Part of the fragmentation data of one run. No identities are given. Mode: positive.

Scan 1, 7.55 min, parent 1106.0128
[110.071,31] | [120.080,66] | [129.065,28] | [129.101,100] |
[136.075,71] | [138.054,30] | [157.133,28] | [174.057,27] |
[200.102,39] | [240.131,32] | [289.086,32] | [297.154,29] |
[360.157,36] | [388.154,39] | [389.155,32] | [501.232,29] |
[616.176,35] | [629.848,34]

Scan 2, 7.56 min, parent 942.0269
[120.080,100] | [129.102,68] | [136.075,21] | [197.128,17] |
[201.127,16] | [205.099,20] | [216.097,28] | [217.138,15] |
[242.149,16] | [259.105,28] | [278.119,15] | [356.146,15] |
[477.242,15] | [716.439,18] | [716.943,26] | [823.506,24] |
[824.008,19] | [889.034,16]

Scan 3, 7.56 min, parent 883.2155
[102.055,16] | [120.081,100] | [129.102,55] | [136.074,16] |
[201.123,14] | [205.099,16] | [215.138,17] | [216.098,25] |
[242.149,15] | [259.108,23] | [277.118,15] | [356.144,14] |
[564.279,14] | [716.443,17] | [716.943,17] | [772.985,17] |
[773.484,14] | [823.509,21]

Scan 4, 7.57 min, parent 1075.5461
[104.052,28] | [120.080,100] | [129.103,77] | [136.074,45] |
[155.079,39] | [159.091,30] | [174.056,36] | [199.179,26] |
[245.129,25] | [256.168,25] | [289.086,36] | [316.132,27] |
[329.152,29] | [360.157,30] | [388.153,61] | [389.157,25] |
[501.236,32] | [616.178,25]

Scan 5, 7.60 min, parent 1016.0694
[104.053,27] | [110.072,22] | [120.080,85] | [129.102,100] |
[136.076,61] | [159.087,30] | [173.128,21] | [181.059,25] |
[186.126,35] | [199.107,21] | [216.096,25] | [226.116,23] |
[242.115,21] | [257.126,25] | [289.088,28] | [356.149,21] |
[388.157,39] | [616.173,23]

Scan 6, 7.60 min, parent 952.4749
[101.071,21] | [110.072,31] | [120.080,100] | [129.101,77] |
[136.075,38] | [159.091,24] | [169.096,22] | [187.092,20] |
[197.127,22] | [201.124,26] | [213.083,37] | [213.159,20] |
[217.079,20] | [226.116,21] | [259.105,25] | [342.142,23] |
[616.178,20] | [761.384,20]

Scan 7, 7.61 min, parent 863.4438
[120.080,54] | [129.066,22] | [129.102,100] | [136.076,28] |
[143.080,24] | [155.081,30] | [187.107,21] | [200.102,56] |
[200.139,27] | [216.134,24] | [240.098,21] | [240.134,21] |
[243.143,25] | [244.092,27] | [257.125,23] | [271.138,50] |
[311.135,20] | [329.150,21]

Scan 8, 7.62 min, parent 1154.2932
[103.054,41] | [110.071,29] | [120.078,100] | [129.101,74] |
[136.076,52] | [168.064,39] | [185.087,30] | [186.083,40] |
[215.136,45] | [226.150,31] | [244.089,36] | [259.092,32] |
[284.199,31] | [325.185,40] | [367.160,28] | [430.245,36] |
[656.609,30] | [845.772,29]

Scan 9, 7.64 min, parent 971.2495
[120.081,62] | [129.068,25] | [129.103,90] | [159.087,39] |
[186.123,26] | [200.102,100] | [200.138,35] | [240.132,38] |
[243.143,30] | [244.094,27] | [257.122,41] | [258.110,24] |
[271.138,37] | [329.144,29] | [358.172,33] | [652.002,43] |
[652.333,34] | [676.010,24]

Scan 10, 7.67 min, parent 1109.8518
[110.071,27] | [120.080,89] | [129.103,91] | [136.076,100] |
[159.091,47] | [197.129,38] | [200.103,42] | [201.120,57] |
[213.087,27] | [230.118,33] | [271.141,42] | [285.158,29] |
[328.162,32] | [343.159,36] | [370.190,34] | [443.225,30] |
[652.323,32] | [824.037,27]

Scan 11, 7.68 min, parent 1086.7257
[120.081,87] | [129.102,100] | [136.077,32] | [186.122,36] |
[215.139,33] | [216.101,56] | [233.057,29] | [243.132,29] |
[259.103,30] | [364.144,31] | [630.414,32] | [716.445,34] |
[716.950,40] | [823.505,48] | [824.007,61] | [889.523,30] |
[939.548,31] | [1048.100,45]

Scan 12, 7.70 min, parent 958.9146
[110.071,30] | [120.080,100] | [129.102,61] | [130.063,32] |
[159.092,48] | [169.095,41] | [171.112,30] | [173.129,29] |
[185.163,28] | [199.107,28] | [200.102,31] | [213.085,26] |
[215.141,25] | [227.104,34] | [229.119,25] | [254.149,30] |
[298.140,31] | [444.254,24]

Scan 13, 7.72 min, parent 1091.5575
[120.079,69] | [129.066,40] | [129.102,100] | [159.074,43] |
[169.098,34] | [200.102,96] | [228.093,37] | [243.139,33] |
[257.125,41] | [271.140,52] | [329.144,33] | [652.005,37] |
[652.662,35] | [675.678,43] | [709.040,40] | [755.384,36] |
[804.410,33] | [912.995,41]

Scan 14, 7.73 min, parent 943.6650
[120.080,100] | [129.102,90] | [173.127,24] | [186.123,16] |
[187.070,16] | [201.122,19] | [213.085,20] | [216.097,27] |
[242.149,21] | [259.105,23] | [356.141,18] | [716.439,27] |
[716.939,25] | [772.984,18] | [773.483,16] | [823.510,20] |
[824.006,27] | [824.512,20]

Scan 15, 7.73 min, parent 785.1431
[102.053,24] | [110.070,21] | [120.080,90] | [129.102,100] |
[136.075,34] | [141.064,23] | [157.096,19] | [159.091,27] |
[173.127,24] | [187.144,17] | [205.098,22] | [215.138,22] |
[216.097,26] | [226.119,18] | [231.097,18] | [240.133,22] |
[716.440,27] | [716.940,17]

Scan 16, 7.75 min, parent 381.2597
[135.079,10] | [167.967,13] | [171.062,59] | [173.081,12] |
[185.013,10] | [189.019,13] | [219.013,11] | [240.915,11] |
[246.057,11] | [257.915,18] | [289.001,11] | [298.973,10] |
[303.195,11] | [310.006,11] | [325.859,10] | [339.080,10] |
[358.798,10] | [381.259,100]

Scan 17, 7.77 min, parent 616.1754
[140.099,1] | [248.994,1] | [400.277,1] | [404.971,1] |
[437.190,2] | [498.152,4] | [499.162,2] | [543.144,3] |
[555.163,4] | [556.172,1] | [557.162,46] | [557.230,2] |
[557.241,2] | [558.025,2] | [558.163,14] | [559.169,3] |
[614.176,8] | [616.175,100]

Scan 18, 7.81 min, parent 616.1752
[138.069,2] | [143.120,2] | [184.117,2] | [270.112,2] |
[351.971,2] | [409.910,2] | [438.187,2] | [480.052,2] |
[498.142,4] | [555.174,5] | [557.162,47] | [558.007,3] |
[558.167,16] | [559.167,3] | [559.298,2] | [598.156,2] |
[614.178,6] | [616.176,100]

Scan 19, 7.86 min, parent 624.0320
[289.942,2] | [291.938,1] | [331.954,2] | [351.960,1] |
[393.970,2] | [413.977,2] | [415.972,2] | [455.987,3] |
[475.993,3] | [477.988,5] | [540.006,11] | [541.006,2] |
[558.016,4] | [622.029,100] | [624.033,2]

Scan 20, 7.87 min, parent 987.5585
[120.081,100] | [129.102,66] | [136.075,68] | [155.086,31] |
[158.094,28] | [159.090,76] | [169.131,22] | [185.096,35] |
[197.127,27] | [213.156,23] | [217.082,25] | [228.132,26] |
[242.147,31] | [247.107,23] | [326.176,26] | [347.185,27] |
[366.139,26] | [543.327,23]

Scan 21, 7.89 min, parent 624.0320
[331.953,2] | [351.959,1] | [393.970,3] | [413.976,2] |
[415.972,2] | [455.987,2] | [475.993,3] | [477.988,5] |
[540.006,11] | [541.008,1] | [558.016,4] | [622.029,100] |
[624.032,3]

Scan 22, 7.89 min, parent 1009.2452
[101.070,22] | [120.080,100] | [129.102,87] | [136.075,23] |
[181.059,21] | [216.098,34] | [242.151,28] | [244.091,22] |
[259.105,31] | [277.118,34] | [316.108,21] | [326.168,23] |
[541.767,21] | [716.446,29] | [823.509,35] | [840.388,27] |
[940.049,23] | [953.485,23]

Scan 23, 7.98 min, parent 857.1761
[120.081,69] | [129.102,100] | [136.076,44] | [143.117,20] |
[159.093,37] | [169.132,22] | [170.058,21] | [171.112,21] |
[185.089,35] | [197.132,23] | [199.179,24] | [228.178,25] |
[240.132,24] | [242.189,21] | [354.173,25] | [356.137,24] |
[440.219,28] | [808.932,21]

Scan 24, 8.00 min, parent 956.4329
[101.070,32] | [110.071,41] | [120.080,100] | [129.103,70] |
[136.075,78] | [155.084,44] | [159.090,62] | [186.123,36] |
[199.178,30] | [205.103,31] | [217.098,30] | [229.117,43] |
[230.108,33] | [261.151,29] | [327.209,30] | [577.266,30] |
[823.508,32] | [824.503,30]

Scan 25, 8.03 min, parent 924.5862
[102.052,21] | [107.049,17] | [110.072,49] | [120.079,100] |
[129.102,80] | [130.061,22] | [136.076,42] | [159.091,47] |
[176.106,21] | [183.149,18] | [195.115,20] | [201.119,45] |
[213.159,20] | [226.088,17] | [228.131,17] | [231.098,17] |
[252.129,17] | [496.226,17]

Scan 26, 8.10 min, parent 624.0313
[269.936,1] | [289.943,1] | [331.952,2] | [351.960,2] |
[393.969,3] | [413.976,2] | [415.973,2] | [455.987,2] |
[475.992,3] | [477.988,5] | [540.005,11] | [541.009,2] |
[558.015,3] | [622.029,100] | [624.032,2]

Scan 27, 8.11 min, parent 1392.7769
[101.069,17] | [126.053,30] | [127.040,40] | [129.100,16] |
[136.075,18] | [138.055,77] | [148.060,17] | [168.065,34] |
[186.076,40] | [204.086,100] | [240.130,16] | [263.083,21] |
[366.139,46] | [1345.462,20] | [1347.329,17] | [1366.951,17] |
[1372.335,16] | [1390.324,20]

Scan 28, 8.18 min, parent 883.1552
[103.054,16] | [120.081,100] | [129.102,69] | [136.075,21] |
[159.080,15] | [187.072,18] | [187.143,18] | [197.126,16] |
[205.099,16] | [215.139,21] | [216.096,22] | [240.130,19] |
[242.150,24] | [259.104,19] | [716.445,27] | [716.945,24] |
[823.513,16] | [840.384,17]

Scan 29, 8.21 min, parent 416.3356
[103.059,15] | [119.082,12] | [125.987,11] | [133.064,23] |
[144.102,20] | [145.049,11] | [145.104,13] | [163.148,12] |
[171.062,11] | [228.882,11] | [271.857,11] | [295.197,11] |
[306.868,11] | [313.198,12] | [357.264,11] | [373.848,14] |
[414.818,11] | [416.336,100]

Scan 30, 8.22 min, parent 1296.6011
[120.080,100] | [126.053,67] | [129.103,46] | [136.076,64] |
[148.060,71] | [157.096,55] | [173.058,50] | [177.103,59] |
[187.107,46] | [199.072,65] | [216.096,56] | [263.088,48] |
[284.126,49] | [315.172,51] | [1253.745,52] | [1273.095,49] |
[1290.033,46] | [1296.599,64]

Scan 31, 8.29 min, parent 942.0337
[102.056,16] | [120.080,100] | [129.101,66] | [136.075,15] |
[187.070,16] | [201.122,15] | [216.098,28] | [242.150,28] |
[249.122,17] | [259.105,19] | [277.118,20] | [286.136,16] |
[630.417,15] | [716.442,21] | [716.946,31] | [823.507,22] |
[824.009,30] | [840.383,16]

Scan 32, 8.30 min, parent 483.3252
[104.106,31] | [105.111,4] | [121.044,4] | [124.997,22] |
[151.074,4] | [166.061,7] | [167.043,4] | [177.020,4] |
[184.073,100] | [185.076,6] | [258.110,7] | [273.837,5] |
[299.257,10] | [300.262,5] | [305.074,4] | [431.117,4] |
[464.312,8] | [483.332,7]

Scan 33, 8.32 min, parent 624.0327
[289.944,1] | [331.951,2] | [351.958,1] | [393.969,3] |
[413.977,2] | [415.971,2] | [455.986,3] | [475.992,3] |
[477.989,5] | [540.006,13] | [541.008,2] | [558.015,5] |
[622.029,100] | [624.032,2]

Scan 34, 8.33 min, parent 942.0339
[120.080,100] | [121.086,20] | [129.102,78] | [136.076,26] |
[173.127,23] | [198.089,21] | [201.124,21] | [215.138,27] |
[216.097,49] | [259.107,37] | [273.154,20] | [277.118,28] |
[316.112,19] | [716.446,37] | [716.939,39] | [823.506,23] |
[824.013,32] | [840.385,26]

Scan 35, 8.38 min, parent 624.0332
[331.953,2] | [351.959,1] | [393.969,3] | [413.975,2] |
[415.971,2] | [455.986,3] | [457.984,1] | [475.992,3] |
[477.988,5] | [540.005,12] | [541.008,2] | [558.017,4] |
[622.029,100] | [624.031,2]

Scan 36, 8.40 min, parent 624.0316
[289.941,1] | [331.953,2] | [351.959,1] | [393.969,3] |
[413.975,2] | [415.970,2] | [455.987,3] | [475.992,3] |
[477.988,5] | [540.005,13] | [541.007,1] | [558.014,4] |
[622.029,100] | [624.031,3]

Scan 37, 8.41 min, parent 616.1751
[101.069,7] | [107.994,6] | [125.994,6] | [127.112,7] |
[129.106,8] | [320.189,6] | [362.202,6] | [374.421,6] |
[444.463,6] | [473.192,10] | [538.140,7] | [540.005,9] |
[553.149,6] | [557.163,24] | [558.165,15] | [559.166,7] |
[614.181,8] | [616.170,100]

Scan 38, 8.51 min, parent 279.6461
[102.926,14] | [104.106,64] | [112.991,42] | [118.919,46] |
[124.999,52] | [136.930,52] | [139.036,28] | [154.943,17] |
[162.945,32] | [163.012,15] | [166.063,43] | [180.956,50] |
[181.969,15] | [184.072,100] | [184.099,21] | [192.955,22] |
[198.967,17] | [222.024,14]

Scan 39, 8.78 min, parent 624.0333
[289.942,1] | [309.949,1] | [331.953,1] | [351.958,1] |
[393.969,4] | [413.976,2] | [415.972,3] | [455.987,3] |
[475.991,3] | [477.988,5] | [540.005,14] | [541.007,2] |
[558.016,5] | [622.029,100] | [624.032,3]

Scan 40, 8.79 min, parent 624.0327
[289.942,2] | [290.928,1] | [331.951,1] | [333.947,1] |
[351.958,2] | [393.969,3] | [413.975,2] | [415.971,2] |
[455.985,2] | [475.991,3] | [477.988,5] | [540.005,12] |
[541.008,2] | [558.015,5] | [622.029,100] | [624.032,2]

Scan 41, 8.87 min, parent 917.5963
[110.072,18] | [120.080,49] | [129.101,87] | [143.117,20] |
[159.092,40] | [173.127,18] | [185.164,20] | [187.107,18] |
[216.097,27] | [228.133,19] | [242.150,20] | [334.138,19] |
[339.288,100] | [340.295,20] | [438.293,66] | [462.303,18] |
[480.307,83] | [481.313,32]

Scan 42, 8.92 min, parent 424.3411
[75.054,12] | [123.079,12] | [125.000,19] | [141.961,11] |
[158.030,11] | [161.135,12] | [169.032,12] | [175.147,17] |
[184.075,32] | [193.158,17] | [221.222,12] | [221.994,13] |
[245.230,12] | [249.091,11] | [263.234,17] | [270.914,12] |
[353.215,12] | [424.339,100]

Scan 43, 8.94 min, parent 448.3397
[93.069,13] | [111.087,15] | [116.020,11] | [119.107,12] |
[121.101,12] | [123.116,11] | [144.100,15] | [145.097,11] |
[177.162,12] | [177.989,12] | [184.072,13] | [236.025,12] |
[337.159,11] | [345.183,12] | [359.178,12] | [392.019,12] |
[446.332,12] | [448.340,100]

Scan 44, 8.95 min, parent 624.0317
[331.953,2] | [351.960,1] | [391.972,1] | [393.969,3] |
[413.974,2] | [415.972,2] | [455.987,3] | [475.992,3] |
[477.989,6] | [540.004,12] | [541.007,2] | [558.015,4] |
[622.029,100] | [624.031,2]

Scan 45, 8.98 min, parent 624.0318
[289.943,1] | [331.952,2] | [351.959,2] | [393.971,3] |
[413.975,2] | [415.971,2] | [455.986,2] | [475.993,3] |
[477.989,4] | [540.006,11] | [541.008,1] | [558.016,4] |
[622.029,100] | [624.031,2]

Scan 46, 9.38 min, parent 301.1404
[118.919,45] | [121.012,35] | [136.931,100] | [137.008,90] |
[153.003,37] | [154.942,65] | [155.017,29] | [171.016,25] |
[172.951,22] | [180.952,18] | [184.073,36] | [190.962,18] |
[192.957,46] | [198.967,16] | [203.090,22] | [210.966,46] |
[228.978,37] | [299.347,19]

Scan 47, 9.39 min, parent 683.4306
[129.101,8] | [184.072,7] | [231.104,5] | [271.980,8] |
[326.099,5] | [342.233,5] | [342.996,5] | [386.177,5] |
[403.312,5] | [469.214,5] | [487.279,6] | [503.769,5] |
[546.352,7] | [547.353,5] | [622.038,8] | [644.303,5] |
[651.857,5] | [683.432,100]

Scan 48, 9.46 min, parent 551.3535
[104.107,7] | [124.997,4] | [163.018,4] | [170.095,3] |
[173.015,4] | [184.033,4] | [184.073,39] | [184.102,3] |
[185.074,5] | [207.997,5] | [220.956,4] | [282.001,4] |
[301.136,4] | [341.309,3] | [463.178,4] | [489.286,4] |
[524.367,6] | [551.353,100]

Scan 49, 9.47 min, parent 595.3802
[122.057,6] | [149.025,8] | [184.071,8] | [207.021,4] |
[208.063,4] | [220.035,4] | [231.137,5] | [238.981,7] |
[291.171,4] | [299.138,5] | [301.138,9] | [313.151,6] |
[317.107,6] | [319.222,10] | [501.759,4] | [509.262,4] |
[517.365,5] | [595.378,100]

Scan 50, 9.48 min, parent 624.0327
[289.943,1] | [331.952,1] | [351.958,2] | [393.969,3] |
[413.976,2] | [415.971,2] | [455.987,3] | [475.993,4] |
[477.988,6] | [540.005,15] | [541.005,2] | [558.016,4] |
[622.029,100] | [624.031,2]

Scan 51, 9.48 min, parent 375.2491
[118.920,9] | [121.163,8] | [156.075,7] | [160.886,7] |
[163.016,7] | [206.855,7] | [212.240,10] | [215.057,7] |
[224.242,8] | [225.240,7] | [267.792,7] | [270.239,13] |
[271.133,7] | [322.837,9] | [329.799,8] | [331.274,7] |
[355.732,7] | [375.251,100]

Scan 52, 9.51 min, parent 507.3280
[98.985,4] | [149.131,2] | [176.993,3] | [184.983,2] |
[195.000,4] | [231.116,2] | [232.990,2] | [336.315,4] |
[337.273,5] | [339.287,13] | [341.303,3] | [367.321,15] |
[368.322,5] | [381.184,3] | [422.215,4] | [461.261,3] |
[488.055,3] | [507.327,100]

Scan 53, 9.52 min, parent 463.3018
[107.087,2] | [111.040,3] | [128.965,2] | [142.057,2] |
[156.074,3] | [157.082,2] | [186.084,3] | [215.086,3] |
[287.192,2] | [294.316,33] | [295.320,4] | [312.325,9] |
[337.165,6] | [377.192,2] | [392.291,2] | [448.313,3] |
[461.289,3] | [463.302,100]

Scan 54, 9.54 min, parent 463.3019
[98.981,2] | [155.010,12] | [170.151,2] | [184.078,2] |
[294.314,86] | [295.318,10] | [312.324,26] | [313.266,2] |
[313.334,5] | [329.836,2] | [337.161,2] | [360.061,2] |
[392.291,5] | [393.296,2] | [448.311,7] | [449.299,2] |
[451.311,2] | [463.301,100]

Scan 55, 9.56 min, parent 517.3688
[104.109,1] | [121.061,2] | [145.105,1] | [169.043,1] |
[184.074,3] | [196.978,2] | [206.078,1] | [207.141,1] |
[212.146,1] | [262.928,1] | [277.242,1] | [291.236,2] |
[365.334,1] | [373.179,2] | [457.281,1] | [463.299,2] |
[473.675,2] | [517.370,100]

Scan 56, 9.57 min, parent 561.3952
[103.075,8] | [129.070,6] | [135.081,8] | [136.929,6] |
[184.072,6] | [196.950,6] | [223.968,5] | [247.207,8] |
[291.234,6] | [329.283,5] | [387.286,5] | [397.442,6] |
[417.208,7] | [461.228,5] | [471.157,6] | [507.326,11] |
[512.767,5] | [561.394,100]

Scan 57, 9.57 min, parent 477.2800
[119.085,4] | [158.962,2] | [164.150,2] | [170.055,3] |
[200.064,4] | [206.998,2] | [242.117,2] | [350.745,2] |
[355.219,2] | [386.897,2] | [408.161,2] | [419.272,6] |
[420.277,2] | [473.335,4] | [474.349,28] | [474.437,2] |
[475.352,7] | [477.281,100]

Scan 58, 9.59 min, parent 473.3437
[119.092,1] | [127.983,1] | [131.096,1] | [148.125,1] |
[200.064,2] | [202.054,1] | [261.049,1] | [267.090,1] |
[267.980,1] | [339.036,1] | [343.368,1] | [351.149,2] |
[377.266,2] | [380.181,1] | [396.662,1] | [419.271,3] |
[471.243,2] | [473.344,100]

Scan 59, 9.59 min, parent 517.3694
[121.062,3] | [122.067,2] | [124.999,2] | [133.090,2] |
[136.081,2] | [143.907,3] | [148.080,2] | [171.099,2] |
[181.113,2] | [184.070,4] | [193.891,2] | [214.070,2] |
[228.954,2] | [247.204,3] | [295.146,2] | [320.121,2] |
[463.301,2] | [517.370,100]

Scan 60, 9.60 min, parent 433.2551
[113.000,6] | [121.102,3] | [123.050,3] | [153.024,3] |
[169.027,8] | [169.110,3] | [183.002,3] | [184.070,3] |
[185.040,5] | [227.177,3] | [273.902,3] | [312.324,4] |
[313.160,3] | [367.777,3] | [375.250,8] | [430.319,15] |
[431.325,9] | [433.254,100]

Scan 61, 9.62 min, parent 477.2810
[112.013,2] | [141.011,2] | [149.021,2] | [156.037,2] |
[156.890,3] | [170.058,3] | [200.064,3] | [295.160,2] |
[310.041,2] | [351.143,2] | [392.183,2] | [401.729,2] |
[413.124,2] | [419.274,5] | [445.964,2] | [474.348,13] |
[475.352,4] | [477.282,100]

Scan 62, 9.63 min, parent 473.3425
[102.091,3] | [112.998,4] | [126.027,4] | [134.982,3] |
[135.079,3] | [137.096,3] | [161.101,3] | [169.025,4] |
[172.122,3] | [176.996,3] | [177.091,3] | [239.808,3] |
[301.135,4] | [319.267,3] | [339.282,3] | [351.135,3] |
[471.247,8] | [473.344,100]

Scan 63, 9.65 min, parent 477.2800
[111.043,3] | [115.960,3] | [133.085,3] | [145.098,3] |
[155.006,3] | [157.030,3] | [158.976,3] | [184.076,4] |
[197.006,4] | [210.135,4] | [293.795,3] | [357.239,3] |
[391.174,3] | [419.272,5] | [439.139,3] | [474.348,12] |
[475.350,8] | [477.280,100]

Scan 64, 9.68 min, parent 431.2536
[109.105,6] | [113.000,8] | [149.133,5] | [169.026,25] |
[184.889,6] | [185.010,6] | [198.999,6] | [232.938,5] |
[243.873,5] | [247.243,5] | [287.792,6] | [305.959,6] |
[306.766,6] | [321.898,6] | [366.672,6] | [375.247,6] |
[377.380,5] | [429.317,100]

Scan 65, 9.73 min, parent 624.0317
[269.936,1] | [289.942,1] | [331.952,2] | [333.948,1] |
[351.958,1] | [393.970,3] | [413.976,2] | [415.970,2] |
[455.987,3] | [457.980,1] | [475.993,4] | [477.988,6] |
[540.005,12] | [541.009,2] | [558.014,5] | [622.029,100] |
[624.033,3]

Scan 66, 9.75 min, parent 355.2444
[76.045,8] | [93.070,8] | [95.089,7] | [121.106,8] |
[128.061,7] | [132.101,7] | [133.067,9] | [137.059,7] |
[154.092,7] | [185.882,6] | [197.092,7] | [206.112,7] |
[212.229,7] | [228.260,6] | [230.141,6] | [231.944,8] |
[300.801,6] | [355.243,100]

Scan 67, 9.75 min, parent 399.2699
[115.962,7] | [116.970,8] | [117.959,6] | [133.972,9] |
[158.991,4] | [170.995,4] | [183.013,3] | [189.003,4] |
[245.943,4] | [321.235,3] | [341.264,7] | [347.989,3] |
[355.946,4] | [371.963,4] | [373.961,4] | [375.959,3] |
[394.009,3] | [399.271,100]

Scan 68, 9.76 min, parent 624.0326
[331.952,2] | [351.959,1] | [393.968,4] | [413.976,2] |
[415.971,2] | [455.986,2] | [475.992,2] | [477.987,5] |
[540.005,10] | [541.008,2] | [558.014,4] | [622.029,100] |
[624.031,2]

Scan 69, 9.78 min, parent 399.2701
[115.966,34] | [116.975,10] | [117.957,39] | [118.966,12] |
[119.957,9] | [131.976,17] | [159.008,13] | [181.028,11] |
[209.951,9] | [247.930,9] | [266.962,12] | [341.261,14] |
[347.980,8] | [351.173,8] | [353.958,18] | [368.960,8] |
[393.968,15] | [399.269,100]

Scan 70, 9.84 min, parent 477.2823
[97.102,9] | [117.958,12] | [135.079,10] | [141.018,11] |
[152.070,11] | [183.115,8] | [268.150,9] | [332.204,8] |
[336.161,8] | [339.292,8] | [363.342,8] | [364.981,10] |
[374.875,9] | [405.153,8] | [419.076,8] | [419.274,10] |
[474.339,14] | [477.281,100]

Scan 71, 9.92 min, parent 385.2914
[116.016,10] | [117.936,8] | [118.012,9] | [146.969,8] |
[150.969,10] | [169.027,9] | [191.185,8] | [203.104,11] |
[217.893,8] | [226.097,8] | [235.043,9] | [236.991,11] |
[242.928,8] | [253.189,8] | [266.836,9] | [284.236,21] |
[288.052,9] | [385.292,100]

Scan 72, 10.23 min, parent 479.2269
[109.104,6] | [136.060,6] | [159.000,6] | [161.011,8] |
[189.040,11] | [191.179,6] | [192.088,6] | [202.054,6] |
[222.984,6] | [255.771,6] | [270.963,6] | [303.108,5] |
[311.036,5] | [341.302,10] | [354.754,6] | [357.297,6] |
[456.151,7] | [479.225,100]

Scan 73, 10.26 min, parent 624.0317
[331.952,2] | [351.959,1] | [393.970,3] | [413.977,2] |
[415.973,2] | [455.987,2] | [475.991,3] | [477.988,5] |
[540.005,12] | [541.008,2] | [558.014,4] | [622.029,100] |
[624.032,2]

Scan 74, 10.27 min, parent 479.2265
[117.863,9] | [136.060,9] | [161.010,9] | [172.939,10] |
[175.024,11] | [191.045,12] | [195.063,9] | [199.149,10] |
[203.013,11] | [207.931,10] | [257.934,9] | [276.898,12] |
[326.336,10] | [339.281,17] | [341.299,17] | [367.198,11] |
[404.795,13] | [479.228,100]

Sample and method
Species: Homo sapiens
MS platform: maXis
Method: aqueous extract, maXis
Material: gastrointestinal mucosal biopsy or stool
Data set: Human dataset
